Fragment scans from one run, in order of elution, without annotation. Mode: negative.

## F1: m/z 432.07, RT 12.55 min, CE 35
158.94:14 191.04:5 207.04:9 272.16:8 304.05:40 304.95:7 306.01:100 307.13:8 347.82:31 348.84:18 364.95:5 384.86:8 386.93:6 414.06:8

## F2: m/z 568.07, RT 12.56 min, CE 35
207.09:30 304.11:20 347.92:100 416.01:5 483.92:5 499.34:5 500.68:4 521.25:6 521.87:22 522.96:8 549.78:6

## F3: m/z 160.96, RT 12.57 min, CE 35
58.88:6 71.00:11 86.88:4 88.88:10 100.91:22 112.72:17 114.98:4 117.03:10 124.97:67 129.01:7 130.92:36 132.99:11 143.02:9 160.91:100

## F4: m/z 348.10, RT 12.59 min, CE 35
206.92:99 208.01:5 290.89:26 304.06:100 305.14:8

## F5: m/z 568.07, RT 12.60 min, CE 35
206.93:21 218.91:5 304.08:19 347.23:9 347.92:100 416.53:7 484.18:4 484.82:6 500.33:9 521.01:11 521.74:22 522.74:6 549.39:5

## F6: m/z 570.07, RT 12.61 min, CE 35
207.06:21 304.11:23 347.78:100 348.87:41 349.79:13 484.24:9 484.86:7 486.18:7 502.53:14 512.71:5 522.88:19 523.95:14 524.93:14 550.40:6

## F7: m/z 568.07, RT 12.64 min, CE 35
207.07:19 304.13:20 347.79:100 348.64:9 416.55:6 482.93:4 484.76:9 520.92:11 521.84:11 522.97:7

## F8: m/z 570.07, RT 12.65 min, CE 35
207.05:30 304.02:22 347.82:100 348.92:47 349.77:10 416.86:5 432.56:5 484.74:5 485.68:4 500.97:7 502.81:6 522.74:10 523.84:10 524.96:9

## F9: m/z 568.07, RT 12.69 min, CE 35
206.99:24 304.16:12 347.76:100 484.62:5 499.54:7 500.62:6 508.87:4 520.73:4 521.72:17 522.73:8

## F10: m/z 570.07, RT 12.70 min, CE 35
206.82:17 208.02:5 220.97:5 304.21:28 305.02:5 329.29:5 347.89:100 348.93:34 349.94:8 416.95:9 502.78:13 522.15:6 524.71:12 551.09:5

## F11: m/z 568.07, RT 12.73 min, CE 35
207.05:18 304.05:18 347.81:100 416.04:4 485.11:5 499.93:7 500.85:5 521.19:8 521.90:8 522.69:10

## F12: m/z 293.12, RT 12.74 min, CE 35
88.94:35 100.93:49 112.87:100 118.99:68 131.02:45 142.86:17 156.95:9 161.22:8 162.97:20 164.65:14 218.97:29 223.95:21 249.07:11 275.18:63

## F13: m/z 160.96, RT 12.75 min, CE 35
85.00:9 89.86:8 98.95:6 100.96:17 113.02:47 114.88:7 124.95:59 125.91:8 127.12:11 128.95:5 130.95:48 133.18:8 143.05:26 160.95:100

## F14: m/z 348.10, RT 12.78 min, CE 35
206.98:95 290.98:28 303.95:100 305.07:8

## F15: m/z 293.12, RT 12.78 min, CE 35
88.91:51 100.96:55 112.92:100 118.81:67 119.85:8 131.02:99 143.01:31 148.94:10 160.93:12 162.94:14 218.92:24 223.97:16 275.18:53 276.07:7

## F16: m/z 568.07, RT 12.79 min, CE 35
207.14:23 304.08:13 347.23:18 347.87:100 484.09:6 499.84:7 508.41:5 520.54:4 521.75:27 522.90:7

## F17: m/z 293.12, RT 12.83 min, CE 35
86.93:6 88.98:42 100.99:57 113.02:88 118.90:71 131.05:100 143.05:16 148.96:8 160.89:10 162.92:7 178.90:7 219.01:10 223.95:11 275.11:84

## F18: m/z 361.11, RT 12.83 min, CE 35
293.07:8 315.07:100 316.06:11

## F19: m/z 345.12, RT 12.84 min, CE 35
137.03:15 160.97:11 178.98:12 182.94:5 219.05:4 223.18:7 246.11:5 276.83:50 297.61:5 298.93:100 299.94:25 300.85:7

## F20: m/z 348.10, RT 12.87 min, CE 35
207.01:95 290.84:28 304.01:100 305.03:5

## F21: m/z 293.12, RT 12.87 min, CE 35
87.03:6 88.88:39 100.84:79 112.98:100 118.98:87 124.88:8 131.07:98 143.05:13 157.05:7 160.96:14 162.88:10 218.96:7 224.04:6 275.04:86

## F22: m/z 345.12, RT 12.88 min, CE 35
137.04:13 160.98:5 179.21:12 221.08:5 222.89:5 276.96:32 296.98:7 298.14:24 298.98:100 299.95:25 300.97:7 326.90:6

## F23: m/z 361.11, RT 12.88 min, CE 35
293.04:10 315.00:100 315.99:12

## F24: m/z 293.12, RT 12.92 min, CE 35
88.92:47 100.88:76 113.00:100 118.94:65 131.01:79 142.98:31 156.92:9 160.87:15 162.94:19 178.85:10 218.98:22 223.78:13 224.85:9 275.13:97

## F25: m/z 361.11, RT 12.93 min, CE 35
293.14:7 315.08:100 316.05:13

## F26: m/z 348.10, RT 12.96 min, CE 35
207.00:100 290.86:26 303.95:99 305.09:5

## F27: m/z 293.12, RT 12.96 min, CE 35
86.96:7 88.93:22 100.97:62 112.95:78 118.92:77 131.10:86 143.02:21 156.99:12 160.88:11 162.89:26 218.94:18 223.93:14 275.06:100 275.90:10

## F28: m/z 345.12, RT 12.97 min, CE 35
160.92:11 178.94:15 229.74:6 276.81:78 277.93:5 286.99:15 297.93:16 298.93:100 299.97:33 300.88:8 302.16:5 326.07:10 326.98:7 328.22:8

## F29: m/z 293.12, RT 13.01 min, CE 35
88.92:21 100.92:44 113.01:74 118.94:60 131.05:89 143.04:19 160.78:19 162.95:40 218.86:40 223.93:39 224.91:15 246.88:26 275.10:100 276.04:19

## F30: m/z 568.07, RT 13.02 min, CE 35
206.97:28 304.07:14 347.90:100 348.84:5 358.92:5 416.02:4 484.75:5 500.27:5 501.10:5 521.83:13 523.04:5

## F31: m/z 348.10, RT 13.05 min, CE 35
206.99:96 208.03:5 290.89:27 303.98:100 305.06:7

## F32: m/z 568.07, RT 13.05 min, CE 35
207.02:21 218.94:4 304.15:30 347.78:100 416.10:6 432.85:5 484.69:9 510.81:10 520.97:8 521.90:6 523.05:5

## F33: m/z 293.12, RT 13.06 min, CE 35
100.91:47 112.90:94 118.89:47 131.03:39 156.97:26 162.81:100 164.95:19 219.00:74 220.23:17 223.88:35 246.80:35 248.88:33 274.98:43 276.02:18

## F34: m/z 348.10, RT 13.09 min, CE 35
206.97:100 290.98:29 304.05:96 305.06:5

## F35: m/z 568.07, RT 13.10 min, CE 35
207.07:13 304.12:11 324.86:4 347.86:100 349.05:4 484.59:7 520.83:7 521.79:16 522.71:6

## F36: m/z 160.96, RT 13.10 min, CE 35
82.87:3 88.78:8 100.89:10 102.87:6 112.96:34 114.96:8 124.97:46 125.82:6 127.05:3 131.02:39 140.98:3 142.20:5 142.89:20 160.96:100

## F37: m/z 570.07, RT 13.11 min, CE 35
207.11:11 220.97:4 304.14:6 347.86:100 348.96:26 350.20:7 416.78:5 502.49:5 521.74:4 522.96:12 524.76:5

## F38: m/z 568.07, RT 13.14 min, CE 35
207.03:21 304.10:17 305.10:5 347.31:8 347.97:100 416.21:5 482.61:8 498.62:4 500.94:5 509.07:6 521.78:17 522.84:5 549.01:6

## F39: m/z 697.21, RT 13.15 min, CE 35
347.36:18 347.98:25 537.93:28 592.96:36 599.35:100 600.36:23 601.40:18 619.15:50 628.79:14 638.83:13 651.88:18 652.69:16 653.30:12 678.75:14

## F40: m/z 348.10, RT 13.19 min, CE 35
206.98:95 208.00:5 290.88:30 304.02:100 304.97:6

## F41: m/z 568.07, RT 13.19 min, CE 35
207.05:23 304.09:15 347.73:100 348.54:6 484.10:4 521.67:8 522.90:5 523.76:5

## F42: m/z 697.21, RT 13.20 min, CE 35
347.78:100 537.89:26 592.98:68 599.27:95 611.43:27 612.46:26 619.00:37 638.78:41 640.69:31 649.37:57 650.72:57 652.10:40 653.10:50 663.42:30

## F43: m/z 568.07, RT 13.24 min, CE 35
207.04:27 303.97:21 347.89:100 415.94:6 431.24:5 484.86:6 500.36:4 500.97:7 520.97:12 521.88:12

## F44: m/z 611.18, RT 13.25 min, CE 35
403.03:21 542.80:4 564.75:100 565.70:11

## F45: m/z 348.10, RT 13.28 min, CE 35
206.99:100 290.90:30 303.99:99 305.03:7

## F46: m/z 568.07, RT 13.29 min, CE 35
207.02:26 304.15:17 324.84:4 347.84:100 349.09:8 359.09:5 482.83:5 483.78:4 484.81:7 500.74:7 520.88:9 521.90:14 523.80:5

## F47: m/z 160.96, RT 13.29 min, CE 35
84.95:10 89.06:7 96.70:6 101.12:5 112.92:15 116.92:7 120.98:6 124.88:36 129.01:5 130.21:10 131.03:24 132.86:4 142.95:8 160.95:100

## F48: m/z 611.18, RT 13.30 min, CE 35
271.13:5 403.05:40 526.02:5 526.84:4 542.70:6 563.87:10 564.81:100 565.94:11

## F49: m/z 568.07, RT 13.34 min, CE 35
207.06:19 304.01:15 347.78:100 415.93:5 500.87:4 505.24:5 509.10:4 521.87:17 522.95:5

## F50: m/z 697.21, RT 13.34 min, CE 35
304.16:19 348.04:18 592.96:50 599.46:100 600.30:36 601.22:19 619.05:38 620.14:15 638.70:21 640.77:21 649.98:30 651.12:22 652.00:17 652.97:41

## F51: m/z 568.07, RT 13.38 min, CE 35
207.00:21 218.89:7 304.03:11 347.98:100 349.02:7 500.13:11 508.59:4 509.55:5 520.84:19 521.80:14 522.90:9

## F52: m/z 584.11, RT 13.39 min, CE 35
208.95:28 296.17:6 316.95:6 335.04:28 335.88:6 367.32:6 404.05:6 422.08:100 423.14:19 496.96:37 497.97:16 514.13:6 536.74:5 565.88:6

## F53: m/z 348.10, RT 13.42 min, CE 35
206.98:97 208.08:5 290.92:29 303.99:100 305.08:8

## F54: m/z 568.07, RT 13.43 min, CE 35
207.01:31 304.10:13 347.34:14 347.95:100 349.08:6 416.71:5 480.85:4 484.71:4 499.14:7 520.82:9 521.81:24 523.23:6 550.39:5

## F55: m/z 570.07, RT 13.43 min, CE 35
206.91:21 208.08:4 304.22:18 347.85:100 348.86:29 349.72:8 484.65:5 522.81:11 523.74:7 524.73:5

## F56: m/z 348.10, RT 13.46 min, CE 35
206.98:91 208.10:6 290.84:28 304.01:100 305.11:8

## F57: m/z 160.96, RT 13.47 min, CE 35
62.10:4 72.59:6 88.74:6 93.09:4 96.94:9 101.07:19 112.98:33 114.94:6 124.90:73 129.87:4 130.93:32 132.92:5 143.13:6 160.95:100

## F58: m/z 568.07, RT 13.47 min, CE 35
207.04:22 218.93:5 304.01:20 347.84:100 348.77:8 416.85:4 483.79:6 484.75:5 498.85:4 500.77:5 520.88:13 521.70:16 522.81:10

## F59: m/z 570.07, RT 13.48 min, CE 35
207.02:23 304.08:9 347.82:100 348.94:46 350.05:7 416.74:11 418.87:5 484.73:11 501.06:4 502.29:4 502.90:9 522.62:14 523.99:6 524.91:6

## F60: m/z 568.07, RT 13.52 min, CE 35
207.02:19 304.07:17 347.81:100 348.90:5 499.77:6 521.43:15 522.80:12

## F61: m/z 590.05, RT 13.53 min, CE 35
206.93:57 304.01:100 305.12:11 449.00:87 449.98:27 497.92:15 504.71:17 520.79:17 522.17:12 522.84:97 531.86:81 532.78:19 542.84:13 544.84:15

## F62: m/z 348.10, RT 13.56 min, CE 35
206.97:99 290.88:31 304.02:100 305.05:6

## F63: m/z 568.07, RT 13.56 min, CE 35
207.00:19 218.85:6 304.12:13 347.82:100 483.95:5 498.69:7 500.68:4 521.03:9 521.84:18 522.64:6

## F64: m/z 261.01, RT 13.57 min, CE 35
96.92:4 119.10:4 135.12:6 180.95:89 181.92:11 182.97:6 198.96:100 199.98:12 206.91:4 214.91:32 243.11:6

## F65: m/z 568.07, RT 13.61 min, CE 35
207.07:12 304.09:15 347.91:100 484.92:6 508.55:5 520.80:5 521.82:20 522.74:8

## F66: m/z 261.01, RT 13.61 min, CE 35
180.97:85 182.03:8 199.05:100 199.99:9 215.02:34 216.00:5 227.07:5 242.88:6

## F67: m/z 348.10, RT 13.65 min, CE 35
206.97:100 208.04:5 290.81:32 303.96:94 304.98:5

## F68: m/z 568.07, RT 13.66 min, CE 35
206.98:16 218.89:4 304.15:9 347.75:100 415.95:5 498.74:5 521.21:8 521.87:12

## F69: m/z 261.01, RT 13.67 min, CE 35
96.84:5 119.00:6 134.98:5 180.98:100 181.92:14 183.00:7 198.92:96 199.91:12 215.01:42 226.96:7 242.91:5

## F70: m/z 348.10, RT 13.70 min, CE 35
207.00:99 290.85:29 304.01:100 305.06:7

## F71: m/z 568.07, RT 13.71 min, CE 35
206.96:29 218.76:9 304.07:8 347.83:100 348.91:4 432.55:6 482.72:5 484.64:5 500.69:7 510.84:6 520.86:11 521.80:19 522.80:5

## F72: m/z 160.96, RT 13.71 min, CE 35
80.68:8 85.08:16 86.97:5 88.91:5 92.90:10 96.91:19 97.97:5 100.99:37 112.95:34 125.01:81 131.04:32 133.04:20 143.06:35 160.98:100

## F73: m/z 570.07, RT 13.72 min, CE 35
207.11:19 303.94:17 304.77:5 347.87:100 348.98:47 350.01:13 416.69:8 484.55:10 501.76:10 502.72:6 512.91:9 521.90:8 522.78:17 523.86:22

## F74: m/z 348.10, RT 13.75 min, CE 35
206.96:100 207.98:4 290.96:26 304.05:100

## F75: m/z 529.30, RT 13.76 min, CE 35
365.20:100 366.15:23 407.16:35 408.29:9 460.76:8

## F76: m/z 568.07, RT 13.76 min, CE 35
207.05:22 304.12:17 347.81:100 348.73:7 483.87:11 484.77:8 508.78:10 510.74:5 520.93:16 521.88:16 522.83:8 529.37:20 530.32:9 531.41:5

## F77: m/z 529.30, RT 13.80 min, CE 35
365.22:100 366.21:24 407.24:45 408.20:10

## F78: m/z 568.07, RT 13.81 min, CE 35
207.01:28 304.13:22 347.83:100 444.96:4 446.15:5 484.87:4 498.72:4 521.69:24 522.73:7 529.20:29 530.23:11 531.21:4 549.23:11 550.21:4

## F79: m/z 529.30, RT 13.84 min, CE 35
365.26:100 366.26:21 407.22:37 408.18:9

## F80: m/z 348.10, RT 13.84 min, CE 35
206.96:100 208.08:7 290.88:32 304.09:97 305.11:9

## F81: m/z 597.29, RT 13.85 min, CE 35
529.32:5 551.25:100

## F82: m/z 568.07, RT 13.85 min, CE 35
206.94:26 304.05:13 347.86:96 407.24:6 416.03:5 445.16:18 521.76:23 522.61:6 529.25:100 530.20:38 531.28:15 548.72:6 549.38:6 550.32:12

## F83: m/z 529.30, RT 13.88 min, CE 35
365.20:100 366.21:22 407.26:39 408.25:10

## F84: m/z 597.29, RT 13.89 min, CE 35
551.27:100

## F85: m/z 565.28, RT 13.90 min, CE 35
445.18:7 529.34:100

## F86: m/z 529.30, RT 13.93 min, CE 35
365.17:100 366.18:21 407.16:40 408.22:10

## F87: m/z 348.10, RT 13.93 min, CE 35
206.95:96 290.88:30 303.97:100 304.99:6

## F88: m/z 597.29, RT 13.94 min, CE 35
529.16:5 551.16:100

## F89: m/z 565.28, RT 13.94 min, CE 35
445.21:5 529.24:100

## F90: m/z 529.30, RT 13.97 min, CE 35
365.22:100 366.19:23 407.20:45 408.18:10 419.21:4

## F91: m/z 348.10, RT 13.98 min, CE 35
206.98:99 290.91:27 303.99:100 305.06:6
